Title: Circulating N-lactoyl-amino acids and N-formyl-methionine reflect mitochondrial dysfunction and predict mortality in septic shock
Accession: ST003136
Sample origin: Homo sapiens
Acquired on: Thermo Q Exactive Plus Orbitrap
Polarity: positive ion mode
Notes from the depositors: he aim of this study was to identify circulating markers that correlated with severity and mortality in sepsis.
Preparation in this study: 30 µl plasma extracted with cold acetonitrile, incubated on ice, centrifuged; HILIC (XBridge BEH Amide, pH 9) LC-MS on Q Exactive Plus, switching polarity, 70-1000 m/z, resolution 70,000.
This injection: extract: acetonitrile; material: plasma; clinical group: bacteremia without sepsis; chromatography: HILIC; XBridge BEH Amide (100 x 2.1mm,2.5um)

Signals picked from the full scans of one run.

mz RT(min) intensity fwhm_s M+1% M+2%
598.290 2.18 2.0e5 52 - -
509.379 2.18 1.5e5 29 - -
194.092 2.18 1.1e5 12 - -
140.082 2.18 1.0e5 14 - -
524.412 2.18 7.2e4 17 - -
466.329 2.18 7.0e4 26 - -
575.503 2.18 6.9e4 11 - -
230.140 2.18 6.9e4 71 - -
261.189 2.18 6.7e4 25 - -
314.147 2.18 6.7e4 85 - -
564.438 2.18 6.3e4 23 - -
167.081 2.18 6.0e4 35 - -
199.133 2.18 5.8e4 17 - -
881.594 2.18 5.7e4 10 - -
130.086 2.20 2.8e5 14 - -
87.044 2.20 1.4e5 11 - -
852.559 2.20 7.2e4 8 - -
110.060 2.20 5.9e4 11 - -
170.094 2.21 7.1e4 22 - -
211.108 2.21 6.3e4 20 - -
206.067 2.21 5.9e4 16 - -
136.039 2.23 9.0e5 4 - -
130.159 2.23 4.5e5 8 - -
658.287 2.23 3.1e5 38 42 -
134.081 2.23 1.7e5 12 - -
527.380 2.23 1.1e5 12 - -
164.074 2.23 1.1e5 12 - -
178.035 2.23 6.1e4 79 - -
479.334 2.23 5.5e4 14 - -
329.251 2.25 1.7e5 23 - -
560.311 2.25 1.3e5 18 - -
128.071 2.25 1.1e5 46 - -
109.052 2.25 6.6e4 11 - -
95.060 2.25 5.7e4 17 - -
597.287 2.27 6.0e5 49 - -
154.063 2.27 4.1e5 11 - -
496.310 2.27 3.4e5 29 - -
317.251 2.27 3.3e5 28 - -
510.393 2.27 2.1e5 23 32 -
580.409 2.27 1.8e5 10 29 -
582.423 2.27 1.2e5 8 - -
127.087 2.27 1.2e5 18 - -
989.655 2.27 9.6e4 18 - -
522.396 2.27 9.6e4 18 - -
104.071 2.29 1.2e6 5 - -
123.092 2.29 2.9e5 13 - -
520.299 2.29 1.7e5 23 - -
484.364 2.29 1.0e5 25 - -
295.122 2.29 7.2e4 14 - -
169.089 2.29 6.2e4 14 - -
438.297 2.31 1.2e5 30 - -
196.072 2.31 1.0e5 18 - -
113.071 2.31 9.7e4 19 - -
279.159 2.31 6.9e4 49 - -
492.308 2.31 5.9e4 22 - -
130.086 2.33 7.1e5 13 9 -
153.071 2.33 3.2e5 18 - -
578.392 2.33 3.0e5 11 28 -
153.087 2.33 8.1e4 10 - -
509.343 2.33 7.6e4 19 - -
520.392 2.33 6.6e4 13 - -
169.105 2.33 6.5e4 16 - -
990.658 2.33 5.9e4 14 - -
991.672 2.35 4.8e5 17 52 17
496.370 2.35 2.7e5 11 33 -
496.399 2.35 9.4e4 26 - -
239.139 2.35 9.0e4 24 - -
92.049 2.35 7.1e4 12 - -
267.145 2.35 6.7e4 16 - -
542.322 2.37 1.5e6 20 29 -
183.113 2.37 1.3e6 13 10 -
218.150 2.37 9.8e5 11 9 -
177.066 2.37 9.1e5 14 12 -
554.392 2.37 6.6e5 12 31 -
80.049 2.37 4.1e5 43 - -
558.295 2.37 2.8e5 11 35 -
104.107 2.37 2.6e5 11 - -
259.176 2.37 2.3e5 12 - -
108.044 2.37 2.0e5 11 - -
130.065 2.37 1.7e5 19 - -
191.022 2.37 1.6e5 12 - -
384.274 2.37 1.5e5 35 - -
241.093 2.37 1.5e5 13 - -
124.076 2.37 1.2e5 12 - -
339.134 2.37 1.1e5 12 - -
98.096 2.37 8.6e4 13 - -
251.128 2.37 6.9e4 18 - -
279.170 2.37 6.4e4 20 - -
495.966 2.37 5.8e4 7 97 -
482.324 2.39 1.0e6 25 28 6
534.295 2.39 8.5e5 10 24 8
328.248 2.39 6.5e5 28 - -
502.292 2.39 6.4e5 22 27 -
386.290 2.39 2.7e5 34 25 -
182.079 2.39 1.8e5 12 - -
455.296 2.39 1.7e5 22 19 -
177.112 2.39 1.4e5 14 - -
600.281 2.39 1.3e5 53 32 -
223.105 2.39 1.1e5 16 - -
94.065 2.39 1.1e5 16 - -
317.149 2.39 1.0e5 18 - -
178.086 2.39 1.0e5 14 - -
162.055 2.39 1.0e5 15 - -
379.211 2.39 7.7e4 8 - -
209.114 2.39 6.7e4 8 - -
147.076 2.39 5.8e4 9 - -
429.212 2.39 5.7e4 23 - -
416.336 2.39 5.7e4 18 - -
480.309 2.41 1.1e6 24 28 -
482.360 2.41 1.0e6 23 28 -
230.084 2.41 7.9e5 12 13 6
194.081 2.41 3.1e5 14 - -
212.074 2.41 1.7e5 11 - -
504.308 2.41 1.5e5 14 31 -
141.066 2.41 1.3e5 11 - -
176.070 2.41 1.2e5 16 - -
137.046 2.41 7.7e4 10 - -
168.113 2.41 7.0e4 12 - -
532.280 2.41 7.0e4 12 - -
498.307 2.41 6.7e4 17 - -
103.039 2.41 6.3e4 13 - -
214.107 2.41 6.2e4 13 - -
500.275 2.43 2.2e5 10 21 -
338.232 2.43 1.9e5 25 - -
238.107 2.43 1.7e5 22 - -
112.051 2.43 1.7e5 9 - -
540.366 2.43 1.6e5 34 - -
104.992 2.43 1.5e5 23 - -
246.079 2.43 1.5e5 12 - -
157.097 2.43 1.4e5 9 - -
84.044 2.43 1.3e5 98 - -
95.024 2.43 1.2e5 10 - -
452.277 2.43 1.2e5 28 31 -
514.301 2.43 1.1e5 13 34 -
251.077 2.43 1.1e5 9 - -
504.342 2.43 9.7e4 7 - -
255.084 2.43 9.7e4 9 - -
274.183 2.43 9.5e4 17 - -
148.097 2.43 8.4e4 9 - -
199.094 2.43 8.0e4 7 - -
170.081 2.43 6.3e4 10 - -
412.305 2.43 6.3e4 24 - -
115.087 2.43 6.2e4 9 - -
321.088 2.43 6.1e4 14 - -
168.066 2.45 7.5e5 10 7 -
454.293 2.45 6.1e5 28 - -
360.101 2.45 3.7e5 25 21 -
129.066 2.45 2.2e5 10 - -
109.032 2.45 2.2e5 6 - -
490.290 2.45 2.0e5 11 26 -
167.056 2.45 1.7e5 12 - -
173.043 2.45 9.6e4 12 - -
257.099 2.45 7.0e4 10 - -
185.092 2.45 6.8e4 12 - -
122.096 2.45 5.5e4 66 - -
150.055 2.48 4.3e5 11 10 -
476.276 2.48 1.2e5 19 - -
96.044 2.52 2.8e5 13 - -
284.139 2.52 8.1e4 13 - -
200.139 2.52 6.2e4 43 - -
315.236 2.54 5.8e5 25 - -
228.069 2.56 5.7e5 21 - -
172.040 2.58 7.3e5 4 - -
508.375 2.58 6.7e5 16 - -
302.232 2.58 5.5e5 22 17 -
213.123 2.58 9.4e4 12 - -
272.113 2.58 5.7e4 12 - -
85.028 2.58 5.6e4 37 - -
102.066 2.60 7.2e5 12 5 -
137.060 2.60 2.3e5 12 10 -
481.281 2.60 2.0e5 33 - -
309.123 2.60 9.0e4 17 - -
388.306 2.60 9.0e4 28 - -
336.217 2.60 8.8e4 23 - -
669.378 2.60 6.4e4 11 59 -
234.043 2.64 1.2e6 12 8 5
509.378 2.64 2.3e5 16 19 -
510.354 2.64 1.8e5 12 - -
154.086 2.64 1.6e5 13 - -
256.025 2.64 1.4e5 13 - -
355.173 2.64 1.0e5 16 - -
122.069 2.64 9.6e4 10 - -
229.072 2.64 6.4e4 22 - -
208.112 2.64 6.0e4 10 - -
516.299 2.66 1.4e6 34 30 -
172.040 2.66 1.1e6 7 6 5
86.060 2.66 1.1e6 12 5 -
150.058 2.66 1.1e6 11 - -
498.288 2.66 9.9e5 34 30 -
480.278 2.66 6.5e5 33 - -
199.083 2.66 5.5e5 13 7 -
198.076 2.66 2.5e5 11 - -
554.255 2.66 1.8e5 30 - -
965.613 2.66 1.8e5 29 - -
180.088 2.66 1.7e5 12 - -
113.071 2.66 1.5e5 11 - -
489.280 2.66 1.3e5 28 - -
171.088 2.66 1.3e5 13 - -
221.065 2.66 1.2e5 12 - -
90.037 2.66 9.1e4 12 - -
